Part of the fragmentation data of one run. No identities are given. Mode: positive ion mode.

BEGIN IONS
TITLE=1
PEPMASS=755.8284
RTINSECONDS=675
755.8255 999
696.5829 25
497.3149 21
475.3042 21
461.2802 22
454.7789 24
402.2392 21
247.8232 25
175.1321 26
117.0923 31
END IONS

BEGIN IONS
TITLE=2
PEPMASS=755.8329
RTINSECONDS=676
755.8251 999
549.3534 26
541.3324 30
438.2851 26
409.2647 26
389.2450 45
380.2457 30
117.0909 33
99.0791 27
89.0603 24
END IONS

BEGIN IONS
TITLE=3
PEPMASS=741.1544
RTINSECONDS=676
741.1536 999
739.5131 23
726.4800 32
477.3049 24
461.2872 25
447.2764 24
438.2728 25
403.2350 23
117.0907 38
115.0705 23
END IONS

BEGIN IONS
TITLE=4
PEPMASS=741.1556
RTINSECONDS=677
741.1519 999
739.4779 25
738.4889 34
737.4915 33
563.3685 23
549.3632 26
461.7878 23
461.2872 41
424.2651 31
381.2272 25
END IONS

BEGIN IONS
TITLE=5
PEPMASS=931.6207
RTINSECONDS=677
931.6168 999
765.4852 30
679.4469 40
621.4086 38
563.3682 29
533.3232 64
447.2872 29
331.2074 29
186.1232 30
117.0902 33
END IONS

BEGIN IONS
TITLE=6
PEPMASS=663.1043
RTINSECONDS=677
663.1057 999
661.4775 31
607.3909 29
460.2977 29
447.2860 37
206.1376 34
157.1046 33
136.0599 32
117.0881 27
115.0758 29
END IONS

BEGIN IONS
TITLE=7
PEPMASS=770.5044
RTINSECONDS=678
770.4994 999
737.4968 61
621.4067 54
563.3639 42
459.2362 41
438.2768 38
433.2159 46
409.2663 45
351.2196 40
215.1452 39
END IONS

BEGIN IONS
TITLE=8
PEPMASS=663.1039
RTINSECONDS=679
663.1049 999
661.4328 26
621.4034 29
447.2925 25
433.2616 28
402.7560 31
375.2328 36
175.1296 30
136.0593 24
117.0891 50
END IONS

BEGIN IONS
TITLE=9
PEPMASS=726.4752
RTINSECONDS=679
726.4765 999
685.4235 53
497.3141 32
439.2675 22
424.2696 28
419.2602 29
381.2303 32
165.1006 24
108.0859 22
END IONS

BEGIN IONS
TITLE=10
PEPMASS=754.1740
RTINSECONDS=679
751.5338 333
751.4856 500
751.1492 771
750.8260 999
750.4848 262
563.3674 589
467.3002 265
454.2758 379
447.2816 361
437.2702 280
END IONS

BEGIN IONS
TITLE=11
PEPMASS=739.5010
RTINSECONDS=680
737.4769 695
736.4785 999
735.7988 381
551.3383 408
468.2914 331
447.2834 543
438.2794 348
432.7655 425
133.0849 351
87.0426 375
END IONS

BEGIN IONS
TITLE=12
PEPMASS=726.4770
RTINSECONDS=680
726.4753 999
723.4675 36
685.4203 42
505.3196 26
467.3101 29
389.2445 31
388.2375 26
330.1932 25
177.1124 38
117.0913 32
END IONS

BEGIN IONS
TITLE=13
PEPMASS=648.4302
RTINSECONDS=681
648.4274 999
621.4057 55
563.3656 43
505.3324 44
467.3048 39
447.2828 46
438.2836 35
409.2578 46
389.2486 43
264.2650 40
END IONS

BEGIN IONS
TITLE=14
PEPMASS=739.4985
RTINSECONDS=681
737.4806 999
736.4704 716
736.1447 839
679.4478 422
621.3964 433
519.3203 390
432.2689 315
410.2675 312
403.2460 516
157.1216 334
END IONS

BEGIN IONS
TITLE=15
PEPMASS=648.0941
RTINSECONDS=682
648.0942 999
621.4025 43
563.3677 31
447.2850 50
438.2799 40
409.7636 42
389.2379 48
337.0987 41
264.2638 103
117.0902 38
END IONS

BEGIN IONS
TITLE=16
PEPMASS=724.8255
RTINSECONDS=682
722.4647 784
721.8037 637
721.4730 940
685.4293 999
679.4410 535
497.3121 805
439.2725 544
389.2406 637
381.2245 544
187.1116 683
END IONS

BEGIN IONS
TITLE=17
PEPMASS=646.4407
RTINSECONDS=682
621.4089 999
563.3666 603
525.8436 701
505.3263 687
447.2902 778
438.7827 827
438.2820 883
409.2633 954
389.2463 708
264.2614 603
END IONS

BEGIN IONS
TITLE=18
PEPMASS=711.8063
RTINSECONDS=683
711.8007 999
695.4503 32
679.4525 27
663.4465 28
621.4301 28
511.3278 31
477.2863 27
446.2725 60
389.2487 33
373.2336 40
END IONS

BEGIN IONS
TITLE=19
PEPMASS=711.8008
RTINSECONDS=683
711.8009 999
621.4101 40
563.3642 43
505.3242 32
475.2933 23
447.2777 22
446.2747 30
433.2721 23
388.2313 28
380.2501 38
END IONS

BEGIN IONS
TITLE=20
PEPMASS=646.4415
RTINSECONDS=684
621.4088 780
563.3663 662
496.3203 576
447.2861 999
438.7831 418
438.2783 879
409.2599 502
389.2461 775
380.2396 733
264.2654 839
END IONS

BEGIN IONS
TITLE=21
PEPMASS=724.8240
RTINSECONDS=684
722.1389 731
721.8015 999
721.4786 581
686.4301 601
685.4244 564
679.4539 581
526.3284 743
439.2692 557
410.7552 459
352.2086 597
END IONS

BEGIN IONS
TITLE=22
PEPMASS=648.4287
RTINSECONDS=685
648.4284 999
621.4048 32
563.3663 27
505.3273 27
467.2965 25
447.2835 34
438.2806 43
409.2598 39
389.2436 28
264.2648 86
END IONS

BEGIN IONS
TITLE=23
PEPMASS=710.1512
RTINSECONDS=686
707.1337 999
706.7859 420
679.4381 449
621.4014 819
533.3405 420
463.2784 510
447.2871 660
438.2857 591
133.0844 412
117.0896 428
END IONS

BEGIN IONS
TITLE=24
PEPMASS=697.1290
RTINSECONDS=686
697.1272 999
679.4233 43
651.4158 38
505.3210 41
467.2986 43
447.2909 38
438.2790 49
419.2513 39
380.2383 33
175.1326 39
END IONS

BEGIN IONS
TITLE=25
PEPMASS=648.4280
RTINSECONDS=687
648.4278 999
621.4050 32
563.3680 33
467.2996 34
447.2859 44
438.2776 37
409.2581 27
389.2462 27
380.2402 32
264.2642 73
END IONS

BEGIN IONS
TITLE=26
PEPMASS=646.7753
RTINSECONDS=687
621.4062 665
563.3624 800
505.3250 696
496.3177 649
467.3030 557
447.2830 834
438.2766 557
389.2429 643
380.2390 649
264.2657 999
END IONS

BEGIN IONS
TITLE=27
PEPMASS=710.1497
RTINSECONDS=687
707.4572 640
706.7958 718
695.4377 663
679.4501 618
505.3256 858
504.3243 795
496.3296 763
447.2836 999
388.2426 622
117.0892 877
END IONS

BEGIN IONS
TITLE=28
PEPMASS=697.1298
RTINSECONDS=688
697.1256 999
679.4393 34
651.4197 18
554.3599 20
477.2949 20
467.3050 23
447.2848 27
438.2866 35
389.2454 34
99.0798 25
END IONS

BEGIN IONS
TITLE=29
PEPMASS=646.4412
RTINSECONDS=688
643.7540 501
563.3628 576
505.3219 777
447.2848 798
438.2810 999
409.7610 571
409.2622 664
389.2440 543
380.2433 519
264.2658 887
END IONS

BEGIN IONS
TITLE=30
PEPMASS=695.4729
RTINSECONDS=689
692.7834 516
692.4570 999
622.4169 431
482.8202 412
482.3098 404
419.2563 536
409.2552 380
395.2505 436
157.1196 368
117.0924 384
END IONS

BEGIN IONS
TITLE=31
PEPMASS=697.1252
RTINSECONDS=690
697.1245 999
679.4411 22
648.4307 18
563.3632 23
511.3239 19
482.2976 26
447.2837 19
438.2835 25
409.2632 30
395.2399 18
END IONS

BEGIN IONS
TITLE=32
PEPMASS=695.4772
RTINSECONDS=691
693.4368 835
692.7910 792
692.4545 966
511.3263 846
496.3314 797
453.2743 742
419.2511 840
409.2566 852
380.2354 999
351.2216 732
END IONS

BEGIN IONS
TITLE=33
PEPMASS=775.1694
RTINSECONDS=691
775.1732 999
771.5060 49
621.4041 34
491.2997 38
483.2892 33
460.2903 32
454.7724 40
454.2665 35
425.2595 34
403.2655 30
END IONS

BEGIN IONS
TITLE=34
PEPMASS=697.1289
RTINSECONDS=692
697.1251 999
621.4086 22
467.8014 19
447.2863 22
424.2644 24
409.2643 17
395.2511 18
389.2411 23
380.2355 18
175.1286 18
END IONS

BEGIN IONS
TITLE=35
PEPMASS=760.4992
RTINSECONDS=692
760.4957 999
758.5935 33
757.4783 72
756.9826 38
482.3040 23
447.2830 33
431.2607 28
157.1148 24
117.0907 36
END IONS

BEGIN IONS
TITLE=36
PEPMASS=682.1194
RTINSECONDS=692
682.1151 999
680.5813 53
680.4456 69
679.4606 94
679.1880 45
678.9276 63
678.6865 62
563.3694 46
489.3209 71
438.2829 66
END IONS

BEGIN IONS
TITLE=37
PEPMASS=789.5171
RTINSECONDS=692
789.5126 999
787.5817 204
787.0316 153
786.5217 213
786.0338 315
785.5248 144
737.4795 81
679.4247 79
505.3151 101
187.0349 313
END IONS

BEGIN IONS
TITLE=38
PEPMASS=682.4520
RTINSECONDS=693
682.4490 999
679.4467 40
621.4049 30
491.3104 30
447.2890 34
438.2783 31
433.2736 29
431.2723 33
365.1300 38
117.0922 31
END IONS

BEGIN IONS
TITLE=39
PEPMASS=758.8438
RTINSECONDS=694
756.9811 917
756.6003 306
756.4743 999
755.4865 513
755.4372 823
519.3044 313
439.2760 408
433.2622 310
432.2742 408
403.2372 439
END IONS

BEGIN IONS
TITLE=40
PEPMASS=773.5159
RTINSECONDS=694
771.4802 633
770.8333 999
770.5070 999
770.1693 731
737.4883 738
541.3355 627
512.3174 561
483.2967 705
447.2951 777
421.2321 607
END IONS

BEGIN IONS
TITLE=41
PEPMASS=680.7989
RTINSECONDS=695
679.1907 564
678.6744 467
678.1263 463
677.7744 685
677.4516 999
677.4022 451
665.4352 548
621.4062 471
402.2499 479
380.2394 616
END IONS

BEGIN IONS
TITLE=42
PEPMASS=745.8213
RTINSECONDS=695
745.8237 999
743.0208 33
742.5095 48
681.4193 28
679.4391 34
482.3055 29
468.2915 47
467.2967 44
447.2724 29
389.2472 30
END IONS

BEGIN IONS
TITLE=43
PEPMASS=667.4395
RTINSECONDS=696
667.4378 999
622.0201 48
621.3903 44
563.3740 64
447.2815 53
424.2662 42
409.2625 36
380.2313 41
351.2197 50
313.1935 32
END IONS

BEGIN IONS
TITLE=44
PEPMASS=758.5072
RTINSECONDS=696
756.9841 799
756.5996 493
756.4708 762
756.1662 643
755.8334 420
755.4825 689
755.4406 999
563.3703 353
467.2956 420
461.2837 466
END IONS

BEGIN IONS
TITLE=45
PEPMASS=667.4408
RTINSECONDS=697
667.4412 999
563.3596 42
525.3471 54
505.3272 40
447.2840 30
438.2788 45
429.2746 31
409.7645 30
409.2582 40
389.2451 27
END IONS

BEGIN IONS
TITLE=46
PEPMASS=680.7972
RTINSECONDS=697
678.1124 460
677.7813 999
677.6993 432
677.4441 879
621.4063 496
460.2883 652
433.2715 425
409.2619 450
380.2349 404
365.1243 404
END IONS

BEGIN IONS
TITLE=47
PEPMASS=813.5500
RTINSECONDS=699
813.5516 999
810.2025 34
809.8622 41
809.5355 16
760.4968 21
760.1638 15
537.2645 54
536.2642 259
535.2611 675
534.2559 217
END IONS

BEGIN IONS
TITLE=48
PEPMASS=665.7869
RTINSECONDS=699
663.4326 832
663.1050 766
621.4150 914
505.3335 677
467.3047 778
447.2852 781
409.2587 793
389.2470 999
380.2382 855
157.1051 638
END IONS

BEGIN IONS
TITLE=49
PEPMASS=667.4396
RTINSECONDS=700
667.4390 999
621.4052 27
563.3657 37
505.3265 27
467.2952 27
447.2863 36
438.7891 24
438.2801 33
409.2599 32
389.2409 33
END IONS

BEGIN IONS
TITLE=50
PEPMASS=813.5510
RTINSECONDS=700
813.5496 999
810.1904 21
809.8650 27
809.5282 28
537.2689 55
536.2604 229
535.2598 645
534.2533 190
END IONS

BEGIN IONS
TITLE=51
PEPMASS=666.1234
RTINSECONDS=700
621.4041 696
563.3680 924
505.3241 500
496.3196 385
467.2994 529
447.2829 999
438.2775 829
409.2651 516
389.2430 640
117.0904 436
END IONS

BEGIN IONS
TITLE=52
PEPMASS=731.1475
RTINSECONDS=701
731.1449 999
727.9604 40
727.4639 28
475.2956 32
467.3066 28
446.2773 31
409.2531 33
389.2431 28
175.1292 36
137.1080 30
END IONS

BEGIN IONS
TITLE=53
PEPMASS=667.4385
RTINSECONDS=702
667.4394 999
621.4130 45
563.3638 25
505.3239 32
496.3183 30
447.2837 50
438.2784 41
409.2604 29
389.2420 41
117.0900 31
END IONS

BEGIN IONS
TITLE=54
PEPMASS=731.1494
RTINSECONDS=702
731.1483 999
728.4633 28
727.9668 22
525.3430 21
505.3289 33
467.8040 21
447.2762 25
446.2770 34
409.2577 24
388.2363 22
END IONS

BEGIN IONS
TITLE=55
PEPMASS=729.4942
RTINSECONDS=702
727.9639 999
727.4678 866
726.1412 658
685.4198 923
679.4523 847
620.4000 645
533.3411 892
417.2539 759
175.1296 828
117.0888 986
END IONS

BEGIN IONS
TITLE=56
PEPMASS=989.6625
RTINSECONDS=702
989.6606 999
987.1816 46
765.4728 47
737.4992 37
621.3971 37
564.3753 32
563.3670 53
505.3177 40
244.1548 29
175.1313 42
END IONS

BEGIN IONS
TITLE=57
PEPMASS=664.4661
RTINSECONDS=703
621.4127 503
563.3688 353
496.3126 288
467.2997 445
447.2892 402
438.2763 493
409.2599 999
389.2416 423
380.2419 414
117.0888 411
END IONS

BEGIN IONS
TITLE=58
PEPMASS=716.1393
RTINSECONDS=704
716.1370 999
713.4236 33
712.4245 41
563.3588 42
505.3233 34
438.2793 43
409.2584 33
99.0788 40
END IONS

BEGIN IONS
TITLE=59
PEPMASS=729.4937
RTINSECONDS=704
727.4568 999
726.8145 642
726.4724 729
685.4250 642
637.3882 488
504.3175 468
475.2965 805
438.2876 674
405.2336 456
380.2381 468
END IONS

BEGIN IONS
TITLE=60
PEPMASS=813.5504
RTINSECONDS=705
813.5529 999
809.8684 21
809.5281 16
537.2669 62
536.2643 267
535.2609 758
534.2539 238
END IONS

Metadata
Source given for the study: food metagenome
MS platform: maXis
Study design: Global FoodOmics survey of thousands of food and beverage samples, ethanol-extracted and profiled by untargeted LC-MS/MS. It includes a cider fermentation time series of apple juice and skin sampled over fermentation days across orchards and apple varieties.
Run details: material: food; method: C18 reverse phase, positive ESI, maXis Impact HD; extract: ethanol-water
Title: GFOP - Food - Plate1-26;28
Keywords: Food, Global FoodOmics, GFOP, Beverage
Accession: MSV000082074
